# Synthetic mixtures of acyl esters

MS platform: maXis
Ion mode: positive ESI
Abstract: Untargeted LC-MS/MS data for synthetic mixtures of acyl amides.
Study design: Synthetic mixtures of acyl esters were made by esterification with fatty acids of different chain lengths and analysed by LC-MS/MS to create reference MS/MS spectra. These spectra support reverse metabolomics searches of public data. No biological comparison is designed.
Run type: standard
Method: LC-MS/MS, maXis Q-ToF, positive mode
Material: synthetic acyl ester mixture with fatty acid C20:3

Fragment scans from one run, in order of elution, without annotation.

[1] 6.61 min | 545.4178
# Very strong (> 50 %)
149.133, 157.089, 173.132, 181.123, 191.141, 240.232, 543.414
# Strong (20–50 %)
153.125, 169.102, 237.218, 241.246, 277.179, 285.223, 303.228

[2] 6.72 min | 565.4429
# Very strong (> 50 %)
491.372, 505.386
# Strong (20–50 %)
223.130, 492.375, 529.386
# Medium (5–20 %)
237.146, 260.201, 293.211, 506.389, 527.411, 562.403, 562.454, 563.427, 565.438

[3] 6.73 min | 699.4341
# Very strong (> 50 %)
355.262, 395.255, 625.480
# Strong (20–50 %)
303.232, 343.222, 356.268, 357.200, 396.264, 626.478, 661.456, 663.459, 697.500, 699.439
# Medium (5–20 %)
299.202

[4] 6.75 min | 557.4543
# Very strong (> 50 %)
240.232, 271.275, 360.326
# Medium (5–20 %)
205.158, 241.234, 247.129, 253.264, 254.247, 272.277, 346.312, 361.330, 377.354, 555.463
# Weak (≤ 5 %)
248.134

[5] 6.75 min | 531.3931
# Very strong (> 50 %)
531.386
# Strong (20–50 %)
226.216, 528.412, 529.386
# Medium (5–20 %)
145.102, 189.127, 244.233, 301.216
# Weak (≤ 5 %)
153.126, 171.115, 175.143, 211.133, 303.236

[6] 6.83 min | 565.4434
# Very strong (> 50 %)
491.370, 563.428
# Strong (20–50 %)
259.166, 308.295, 309.299, 325.318, 326.325, 492.371, 565.446
# Medium (5–20 %)
158.117, 237.145, 310.300, 419.312, 562.398

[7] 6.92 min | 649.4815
# Very strong (> 50 %)
343.225, 649.480
# Medium (5–20 %)
329.248, 344.228, 647.435, 647.477
# Weak (≤ 5 %)
261.185, 303.233, 304.236, 341.210, 345.237, 509.357, 611.459, 613.454

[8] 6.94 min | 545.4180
# Very strong (> 50 %)
329.209
# Strong (20–50 %)
330.215, 543.422
# Medium (5–20 %)
149.128, 153.130, 161.094, 185.158, 221.115, 240.228, 241.219, 303.228, 485.359, 542.428

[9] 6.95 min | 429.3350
# Very strong (> 50 %)
209.130, 213.172, 411.327, 427.331

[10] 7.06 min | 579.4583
# Very strong (> 50 %)
505.386
# Strong (20–50 %)
237.144, 506.392, 579.458
# Medium (5–20 %)
507.392, 576.419
# Weak (≤ 5 %)
577.429

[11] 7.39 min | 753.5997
# Very strong (> 50 %)
411.326
# Strong (20–50 %)
337.251, 412.329, 751.547
# Medium (5–20 %)
159.113, 211.148, 227.141, 227.180, 307.262, 319.243, 335.238, 409.312
# Weak (≤ 5 %)
147.117, 338.256

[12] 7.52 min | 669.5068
# Very strong (> 50 %)
669.506
# Medium (5–20 %)
161.093, 203.178, 245.152, 290.244, 301.217, 303.230, 319.228, 344.222, 363.252, 485.363, 499.378, 667.522
# Weak (≤ 5 %)
203.143

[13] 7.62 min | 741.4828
# Very strong (> 50 %)
399.251, 705.503, 741.487
# Strong (20–50 %)
706.510
# Medium (5–20 %)
183.102, 207.135, 357.203, 377.269, 400.254, 707.518
# Weak (≤ 5 %)
237.148

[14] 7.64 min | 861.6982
# Very strong (> 50 %)
263.162
# Strong (20–50 %)
331.261, 553.423, 621.524, 622.530
# Medium (5–20 %)
264.164, 303.232, 554.421, 623.527, 861.693

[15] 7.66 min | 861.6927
# Very strong (> 50 %)
263.160
# Strong (20–50 %)
553.423, 621.524
# Medium (5–20 %)
264.166, 331.257, 554.422, 622.526, 861.692
# Weak (≤ 5 %)
323.194

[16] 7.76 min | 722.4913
# Very strong (> 50 %)
495.267, 551.329, 607.392, 663.453
# Strong (20–50 %)
496.272, 552.330, 608.396, 664.457
# Medium (5–20 %)
439.204, 553.336, 609.401, 665.455, 685.438
# Weak (≤ 5 %)
719.565

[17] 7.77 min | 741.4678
# Very strong (> 50 %)
495.265, 551.329, 607.392, 663.459
# Strong (20–50 %)
399.288, 496.269, 552.333, 608.398
# Medium (5–20 %)
439.204, 609.395, 664.456, 665.460, 705.543, 706.543

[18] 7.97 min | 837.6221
# Very strong (> 50 %)
837.623
# Weak (≤ 5 %)
526.379, 531.358

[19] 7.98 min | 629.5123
# Very strong (> 50 %)
629.513
# Medium (5–20 %)
191.143

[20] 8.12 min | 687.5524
# Very strong (> 50 %)
687.554
# Weak (≤ 5 %)
684.569

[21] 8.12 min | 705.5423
# Very strong (> 50 %)
399.287, 705.544
# Medium (5–20 %)
400.288
# Weak (≤ 5 %)
401.296, 417.266, 529.460, 703.528

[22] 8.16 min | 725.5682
# Very strong (> 50 %)
725.569
# Strong (20–50 %)
569.454
# Medium (5–20 %)
303.235, 570.456, 583.473, 584.474
# Weak (≤ 5 %)
685.438

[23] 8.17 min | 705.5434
# Very strong (> 50 %)
705.542
# Strong (20–50 %)
399.287
# Medium (5–20 %)
289.252, 305.249, 400.287, 543.472

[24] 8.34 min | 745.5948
# Very strong (> 50 %)
745.596
# Medium (5–20 %)
303.229, 343.223, 367.262, 673.514, 743.564
# Weak (≤ 5 %)
304.240, 368.266

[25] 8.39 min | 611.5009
# Very strong (> 50 %)
611.501
# Weak (≤ 5 %)
569.456

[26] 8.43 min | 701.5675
# Very strong (> 50 %)
701.570
# Weak (≤ 5 %)
698.542

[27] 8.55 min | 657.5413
# Very strong (> 50 %)
657.544
# Medium (5–20 %)
323.255, 361.304
# Weak (≤ 5 %)
655.518

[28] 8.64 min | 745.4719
# Very strong (> 50 %)
367.260, 673.515
# Strong (20–50 %)
303.230, 345.280, 368.264, 674.519
# Medium (5–20 %)
285.223, 304.237, 329.249, 346.279, 385.269, 403.236, 675.519, 710.491

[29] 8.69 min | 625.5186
# Very strong (> 50 %)
625.517
# Medium (5–20 %)
623.037
# Weak (≤ 5 %)
622.026

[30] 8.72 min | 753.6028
# Very strong (> 50 %)
753.599
# Medium (5–20 %)
569.454, 583.465, 584.471, 751.516

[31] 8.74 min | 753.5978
# Very strong (> 50 %)
753.599
# Medium (5–20 %)
569.451, 583.469, 584.480
# Weak (≤ 5 %)
751.521

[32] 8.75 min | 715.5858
# Very strong (> 50 %)
715.586

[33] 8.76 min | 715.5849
# Very strong (> 50 %)
715.585

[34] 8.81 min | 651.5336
# Very strong (> 50 %)
651.536
# Strong (20–50 %)
649.448
# Medium (5–20 %)
329.247, 345.276, 609.489
# Weak (≤ 5 %)
649.623

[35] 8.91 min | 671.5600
# Very strong (> 50 %)
671.559
# Weak (≤ 5 %)
669.559

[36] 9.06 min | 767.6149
# Very strong (> 50 %)
767.618
# Medium (5–20 %)
461.364, 569.453, 583.471, 584.484

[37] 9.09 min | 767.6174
# Very strong (> 50 %)
767.618
# Medium (5–20 %)
569.456, 570.457, 583.474
# Weak (≤ 5 %)
461.363, 765.532, 765.618

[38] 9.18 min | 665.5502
# Very strong (> 50 %)
665.550
# Medium (5–20 %)
359.292, 663.465
# Weak (≤ 5 %)
329.246

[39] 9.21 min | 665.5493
# Very strong (> 50 %)
665.549
# Medium (5–20 %)
359.293, 663.467
# Weak (≤ 5 %)
329.245, 360.299

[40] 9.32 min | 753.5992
# Very strong (> 50 %)
753.602
# Medium (5–20 %)
447.348, 499.372, 541.424, 751.520
# Weak (≤ 5 %)
448.350, 751.580, 751.622

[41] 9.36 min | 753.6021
# Very strong (> 50 %)
753.605
# Medium (5–20 %)
447.353, 499.382, 541.427, 751.527
# Weak (≤ 5 %)
448.338, 751.596

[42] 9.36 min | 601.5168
# Very strong (> 50 %)
601.519
# Medium (5–20 %)
347.291

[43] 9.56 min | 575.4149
# Very strong (> 50 %)
575.415

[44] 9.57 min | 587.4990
# Very strong (> 50 %)
587.502
# Weak (≤ 5 %)
306.250

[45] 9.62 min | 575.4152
# Very strong (> 50 %)
575.416
# Medium (5–20 %)
573.397

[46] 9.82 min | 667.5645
# Very strong (> 50 %)
667.566
# Medium (5–20 %)
329.248, 361.306, 664.472
# Weak (≤ 5 %)
362.322, 665.418

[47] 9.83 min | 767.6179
# Very strong (> 50 %)
767.618
# Medium (5–20 %)
461.359, 499.372, 765.533

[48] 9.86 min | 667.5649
# Very strong (> 50 %)
667.564
# Medium (5–20 %)
329.246, 361.306
# Weak (≤ 5 %)
330.242, 362.310, 664.470

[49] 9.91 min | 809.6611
# Very strong (> 50 %)
809.665
# Weak (≤ 5 %)
806.620

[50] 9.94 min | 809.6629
# Very strong (> 50 %)
809.664

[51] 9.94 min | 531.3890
# Very strong (> 50 %)
531.388
# Weak (≤ 5 %)
529.397

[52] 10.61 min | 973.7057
# Very strong (> 50 %)
303.233, 343.224, 631.470, 937.730, 973.702
# Strong (20–50 %)
325.214, 632.479, 938.731
# Medium (5–20 %)
205.157, 285.222, 289.256, 321.243, 329.241, 939.741

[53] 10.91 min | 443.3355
# Very strong (> 50 %)
443.335
# Weak (≤ 5 %)
193.088, 237.109

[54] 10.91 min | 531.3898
# Very strong (> 50 %)
531.389
# Weak (≤ 5 %)
529.377

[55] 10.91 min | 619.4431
# Very strong (> 50 %)
619.443
# Medium (5–20 %)
617.430, 617.556

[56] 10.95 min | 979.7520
# Very strong (> 50 %)
305.249, 943.776, 944.779
# Strong (20–50 %)
291.231, 306.249, 345.241, 635.501, 636.506, 979.754
# Medium (5–20 %)
207.173, 291.269, 327.231, 649.515, 945.786

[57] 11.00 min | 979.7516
# Very strong (> 50 %)
305.248, 943.775, 944.779
# Strong (20–50 %)
291.233, 345.241, 635.501, 945.784, 979.752
# Medium (5–20 %)
207.173, 291.269, 306.252, 327.231, 636.506, 649.519

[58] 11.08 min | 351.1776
# Very strong (> 50 %)
268.060, 270.060
# Strong (20–50 %)
229.015, 269.062
# Medium (5–20 %)
227.033, 228.019, 230.017, 231.013, 245.045, 271.061, 349.181
# Weak (≤ 5 %)
158.962, 186.990, 247.048
